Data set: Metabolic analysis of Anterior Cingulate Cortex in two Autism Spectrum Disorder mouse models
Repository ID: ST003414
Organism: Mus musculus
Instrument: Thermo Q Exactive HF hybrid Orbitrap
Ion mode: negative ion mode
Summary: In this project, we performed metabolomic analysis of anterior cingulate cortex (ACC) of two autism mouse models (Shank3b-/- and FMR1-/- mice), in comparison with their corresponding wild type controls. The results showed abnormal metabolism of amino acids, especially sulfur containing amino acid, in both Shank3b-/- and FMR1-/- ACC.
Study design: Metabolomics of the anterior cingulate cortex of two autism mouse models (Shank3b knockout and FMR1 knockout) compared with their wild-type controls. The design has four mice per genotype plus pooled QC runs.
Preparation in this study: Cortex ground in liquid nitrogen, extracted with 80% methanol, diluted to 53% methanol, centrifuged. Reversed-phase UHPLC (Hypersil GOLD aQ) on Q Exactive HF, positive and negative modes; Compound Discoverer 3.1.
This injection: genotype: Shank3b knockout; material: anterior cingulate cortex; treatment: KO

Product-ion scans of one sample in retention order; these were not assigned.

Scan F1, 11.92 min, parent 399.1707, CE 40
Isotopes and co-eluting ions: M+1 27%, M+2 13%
154.948 100
172.959 13
323.871 9
92.072 7

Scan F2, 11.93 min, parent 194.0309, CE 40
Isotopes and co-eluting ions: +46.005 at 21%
59.014 100
176.020 63
130.018 54
176.895 47
99.116 39
81.108 39

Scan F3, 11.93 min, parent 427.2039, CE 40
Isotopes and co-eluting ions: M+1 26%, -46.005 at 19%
427.204 100
354.956 15
401.037 14
257.136 14
229.001 13
376.730 13
354.302 13
399.952 13

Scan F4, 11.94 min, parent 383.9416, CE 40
59.014 100
114.184 20
93.541 19
88.135 18
248.011 17

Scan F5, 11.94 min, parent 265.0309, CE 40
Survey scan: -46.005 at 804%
133.010 100
265.033 28
131.014 26
221.024 26
142.925 15
126.931 7
91.056 5

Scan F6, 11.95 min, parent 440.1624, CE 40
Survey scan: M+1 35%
248.097 100
302.284 77
154.817 66
403.303 53
242.074 53
102.068 52
70.010 47

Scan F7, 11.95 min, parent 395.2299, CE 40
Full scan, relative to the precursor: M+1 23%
59.014 100
73.075 76
129.979 63
79.521 61
62.542 52

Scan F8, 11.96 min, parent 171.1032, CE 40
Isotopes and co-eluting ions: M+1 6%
171.103 100
114.935 9

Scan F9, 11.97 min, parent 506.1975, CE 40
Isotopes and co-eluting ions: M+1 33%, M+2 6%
154.748 100
165.112 96
281.263 95

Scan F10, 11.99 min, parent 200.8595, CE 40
99.926 100
200.860 69
100.926 4

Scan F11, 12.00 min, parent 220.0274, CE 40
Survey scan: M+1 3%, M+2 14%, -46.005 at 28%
220.027 100
89.002 11
143.925 9
88.006 4
117.929 4
175.952 3
202.854 3
142.924 3
132.013 2
87.007 2

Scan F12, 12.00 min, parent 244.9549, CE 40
142.925 100
244.955 48
143.926 8
